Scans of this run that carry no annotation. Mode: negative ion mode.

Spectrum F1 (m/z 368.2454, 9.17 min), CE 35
74.9779 21
74.9834 20
90.9568 20
224.0760 54
226.7690 21
296.0965 63
324.0908 100

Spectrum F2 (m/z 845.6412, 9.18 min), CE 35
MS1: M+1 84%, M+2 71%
121.9499 22
145.1244 22
228.0404 27
229.8634 27
258.7572 39
499.0302 30
830.4680 29
845.6447 100

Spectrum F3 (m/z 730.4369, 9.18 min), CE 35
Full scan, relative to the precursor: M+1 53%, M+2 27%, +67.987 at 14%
156.0711 8
157.0248 7
315.3801 6
324.0475 7
329.6748 7
346.9441 6
376.2425 13
462.2879 36
463.2904 68
552.3387 23
553.3411 73
594.3845 15
595.3879 67
645.4124 6
685.4380 100
712.8233 8

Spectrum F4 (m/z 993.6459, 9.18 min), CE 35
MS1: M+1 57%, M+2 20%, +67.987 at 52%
112.9848 42
123.0673 14
203.9878 14
221.9295 15
237.9025 15
356.2801 18
365.2076 17
521.1479 19
559.0054 18
797.6492 42
883.5342 19
947.7205 100

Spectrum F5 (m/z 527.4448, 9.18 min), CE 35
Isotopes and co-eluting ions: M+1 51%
74.7438 12
77.1432 12
105.6115 13
111.1586 12
112.5300 13
122.4396 12
147.2890 14
147.2978 22
147.3064 40
147.3173 42
147.3263 26
147.3351 14
147.3532 15
149.7779 11
173.4065 100
176.5359 12
195.1783 11
225.0529 12
321.8507 12

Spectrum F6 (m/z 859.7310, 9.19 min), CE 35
168.0417 15
281.2465 14
282.2497 3
777.5499 4
795.5598 8
799.6625 100
859.7301 18

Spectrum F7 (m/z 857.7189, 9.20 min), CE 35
168.0421 13
281.2469 25
293.2104 4
311.2211 7
575.4653 9
797.6508 100
857.7191 17

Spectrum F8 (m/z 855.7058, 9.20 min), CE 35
279.2312 23
281.2467 24
293.2106 7
311.2206 9
390.3711 4
391.3751 5
573.4498 11
575.4653 10
599.5913 3
646.6101 4
647.6153 26
809.6669 100
855.7045 30

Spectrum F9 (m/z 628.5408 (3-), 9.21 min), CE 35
151.4581 6
155.9122 6
161.1037 6
169.6636 6
173.4075 100
180.7468 6
181.6045 6
216.5460 7
233.2831 7
239.2722 7
251.9676 8
252.4362 7
258.7113 7
288.9341 12
649.8534 8
1216.5621 9
1324.7277 8
1435.8970 9
1731.1093 9
1740.5809 10
1847.2725 9

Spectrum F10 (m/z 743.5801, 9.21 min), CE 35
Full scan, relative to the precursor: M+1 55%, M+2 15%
92.0872 18
101.9777 22
104.0532 21
114.8913 20
129.9894 25
139.9927 28
158.9377 35
175.1317 30
260.2505 32
310.9415 34
421.2502 34
697.3818 100

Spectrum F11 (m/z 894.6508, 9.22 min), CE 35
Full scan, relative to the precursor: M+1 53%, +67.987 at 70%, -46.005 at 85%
112.9848 100
141.9090 23
401.2104 27
434.4952 29
487.2422 30
519.4937 31
723.7262 40
850.5735 49

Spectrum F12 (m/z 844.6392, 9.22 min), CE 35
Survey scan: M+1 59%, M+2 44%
104.9470 4
168.0421 17
182.0868 4
185.8595 4
196.9828 4
220.0512 3
250.7500 4
324.1571 4
329.9682 4
342.1302 4
433.3940 4
527.7789 4
785.6507 100
788.3364 4

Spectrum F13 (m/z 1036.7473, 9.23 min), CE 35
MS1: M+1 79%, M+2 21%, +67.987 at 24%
111.8527 5
163.9424 6
343.9353 8
407.2289 11
574.9684 10
659.0666 9
990.7416 100

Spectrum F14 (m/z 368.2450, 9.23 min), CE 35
90.9275 17
104.0087 16
108.0580 18
150.1497 17
157.0293 20
198.8257 17
224.0760 28
262.0005 19
280.2894 19
296.0962 56
324.0920 100

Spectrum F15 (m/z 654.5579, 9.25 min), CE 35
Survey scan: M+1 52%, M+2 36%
78.9781 21
88.9580 22
119.9064 20
190.0168 23
204.2558 20
290.1257 21
433.7610 24
616.1977 22
654.5570 100

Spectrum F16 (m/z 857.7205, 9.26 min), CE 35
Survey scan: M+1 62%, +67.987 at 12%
168.0422 10
211.1324 5
281.2470 100
293.2107 18
311.2212 25
575.4658 34
593.4766 9
797.6517 77
857.7200 61

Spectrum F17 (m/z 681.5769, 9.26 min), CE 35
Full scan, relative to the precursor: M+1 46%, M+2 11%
284.7469 42
295.2260 100
296.2281 68
327.9138 41
341.2466 39

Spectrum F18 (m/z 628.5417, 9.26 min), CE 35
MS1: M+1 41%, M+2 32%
91.9746 29
92.8628 34
107.0359 31
111.9607 37
121.1133 35
149.1954 37
193.0858 35
249.7489 35
329.3410 34
338.6789 39
448.9186 39
628.5426 100

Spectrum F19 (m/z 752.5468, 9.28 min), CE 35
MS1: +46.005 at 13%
100.9329 77
104.8753 9
112.9846 16
115.9199 48
150.9486 11
158.9744 100
164.8681 11
276.9313 12
298.7783 13
342.3412 11
387.4546 17
496.8644 13
706.4977 52

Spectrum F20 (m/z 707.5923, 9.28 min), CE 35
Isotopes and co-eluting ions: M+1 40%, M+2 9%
104.8694 12
112.9857 100
191.8273 12
279.0592 11
337.3171 13
701.8126 15

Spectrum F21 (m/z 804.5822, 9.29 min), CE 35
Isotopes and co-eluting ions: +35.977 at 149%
95.0426 10
95.9937 9
100.9329 40
102.0990 9
115.9200 37
128.0657 15
139.1206 13
153.1756 13
158.9744 49
166.9076 15
199.0859 16
211.0633 100
280.8161 18
526.5798 22
626.5051 18

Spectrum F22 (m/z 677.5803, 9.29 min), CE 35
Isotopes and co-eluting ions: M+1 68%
84.0086 100
237.9801 44
249.1543 44
341.2356 46
412.7694 46
500.7651 53
592.5662 86

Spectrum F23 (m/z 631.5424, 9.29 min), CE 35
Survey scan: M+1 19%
99.8146 10
102.7482 10
106.0124 13
130.4745 12
135.5319 10
173.4001 24
173.4093 100
240.7017 10
293.8871 13
631.5421 18

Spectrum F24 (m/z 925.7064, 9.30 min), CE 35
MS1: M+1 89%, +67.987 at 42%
94.0492 21
97.0583 24
104.9417 29
129.9745 35
281.2469 100
307.3765 46
383.7267 55
617.9016 48
859.7319 77
881.7071 61

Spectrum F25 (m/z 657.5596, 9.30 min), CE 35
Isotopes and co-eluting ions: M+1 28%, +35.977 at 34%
97.0325 56
112.9847 52
211.0628 100
246.8165 48
266.3228 49
358.3469 54
382.2377 47
392.3266 43
524.9561 57

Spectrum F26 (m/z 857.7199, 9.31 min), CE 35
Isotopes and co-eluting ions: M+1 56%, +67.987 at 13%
168.0421 15
281.2466 53
282.2500 36
283.2532 8
293.2111 6
294.2139 8
311.2206 9
312.2246 5
563.4988 5
575.4646 4
576.4688 18
577.4723 13
777.5507 4
795.5601 14
799.6649 100

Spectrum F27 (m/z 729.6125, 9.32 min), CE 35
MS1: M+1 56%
83.0248 39
84.0090 96
208.8713 34
321.9208 35
372.2651 37
430.8575 35
644.6021 100
721.1368 37

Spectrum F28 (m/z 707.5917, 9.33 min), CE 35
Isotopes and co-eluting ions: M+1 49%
104.9878 10
112.9857 100
186.8355 8
192.8314 9
277.2481 8
604.1789 8

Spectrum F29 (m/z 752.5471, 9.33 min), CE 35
99.8535 4
100.9329 72
112.9849 10
115.0674 5
115.9200 51
120.8713 5
151.1917 6
158.9745 100
191.0037 6
191.1567 6
286.3336 7
373.1677 7
391.3705 8
428.7333 8
706.4985 28

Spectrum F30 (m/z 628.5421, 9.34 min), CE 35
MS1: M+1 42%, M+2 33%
93.0134 11
96.0176 11
118.0455 11
145.0620 12
159.8943 12
541.9182 12
585.6633 13
628.5420 100

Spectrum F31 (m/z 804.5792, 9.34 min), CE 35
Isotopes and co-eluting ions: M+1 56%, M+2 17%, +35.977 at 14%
90.1183 4
100.9329 83
101.9893 4
104.9739 4
109.8448 5
115.9200 64
120.8873 5
158.9745 100
163.8388 6
211.0632 34
309.0061 7
312.3569 7
332.8390 8
344.3254 8
567.5417 8

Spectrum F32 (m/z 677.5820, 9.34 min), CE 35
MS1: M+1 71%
84.0086 100
104.9261 92
107.9653 72
116.1294 58
141.8745 55
362.0784 57
417.4050 63
592.5637 91

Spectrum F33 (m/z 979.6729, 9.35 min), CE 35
108.8566 21
112.9849 100
125.9900 26
233.8958 30
235.1395 31
263.7982 34
315.3615 34
499.9727 36
564.1201 35
574.6198 37
674.4003 36
785.6492 74

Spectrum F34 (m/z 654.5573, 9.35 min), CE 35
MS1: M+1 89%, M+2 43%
267.9932 16
326.1621 15
415.1961 17
604.9604 16
654.5584 100

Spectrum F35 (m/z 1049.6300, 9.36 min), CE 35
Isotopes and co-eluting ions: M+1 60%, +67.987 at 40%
104.0658 38
112.9849 100
113.1487 38
118.9748 39
158.0728 48
190.8818 47
286.9823 59
625.2227 65
688.8677 61
1041.7932 65

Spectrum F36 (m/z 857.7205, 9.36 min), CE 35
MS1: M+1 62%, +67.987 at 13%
117.8378 3
119.9877 3
139.1010 3
168.0420 8
172.8554 4
175.8921 4
210.1756 4
211.1328 8
278.7062 4
281.2465 100
282.2498 76
283.2531 20
293.2106 17
294.2136 11
295.2169 6
297.2411 5
311.2207 20
312.2239 16
313.2256 7
393.0148 4
563.5014 8
575.4682 7
576.4683 35
577.4712 41
595.4819 9
722.5941 5
777.5481 9
795.5604 27
799.6636 63
813.6621 9

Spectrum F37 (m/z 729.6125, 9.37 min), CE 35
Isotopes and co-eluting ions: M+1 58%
84.0089 58
93.8756 34
97.8632 38
175.0825 41
578.4884 34
583.1495 35
644.6016 100

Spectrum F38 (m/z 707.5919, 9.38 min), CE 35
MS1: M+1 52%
112.9858 100
116.0191 65
145.9740 51
156.0819 56
160.8392 59
291.7347 58
307.8007 60
358.7133 61
378.1646 59
408.0141 57
481.5608 59

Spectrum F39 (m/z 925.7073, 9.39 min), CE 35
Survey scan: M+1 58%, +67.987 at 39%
116.8509 4
167.1524 4
213.7912 4
236.1647 5
275.9222 5
281.2471 100
293.2105 14
311.2211 18
351.9745 5
362.7636 5
370.9995 5
376.9666 5
575.4661 20
857.7205 32
879.7025 51
925.7075 27

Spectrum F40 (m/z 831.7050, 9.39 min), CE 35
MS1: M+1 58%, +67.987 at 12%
98.9364 6
102.0615 6
112.9849 100
122.8876 8
143.0859 8
184.8900 9
211.0634 21
251.7345 12
255.2313 50
271.7427 11
281.2471 81
293.2105 29
311.2210 48
360.9776 10
365.6718 11
394.0305 11
395.4645 11
496.7042 10
549.4506 42
575.4661 14
632.1943 13
650.2296 11
675.0579 11
771.6348 84
831.7055 81

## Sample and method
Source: Homo sapiens
Mass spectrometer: Obitrap ID-X Tribrid
Study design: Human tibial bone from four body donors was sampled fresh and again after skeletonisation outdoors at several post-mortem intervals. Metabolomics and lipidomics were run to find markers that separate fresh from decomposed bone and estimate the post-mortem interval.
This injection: material: tibial bone; clinical group: deceased body donor; method: HILIC, negative ESI, metabolomics; time: 872 days post-mortem; decomposition stage: Skeletonised
Project: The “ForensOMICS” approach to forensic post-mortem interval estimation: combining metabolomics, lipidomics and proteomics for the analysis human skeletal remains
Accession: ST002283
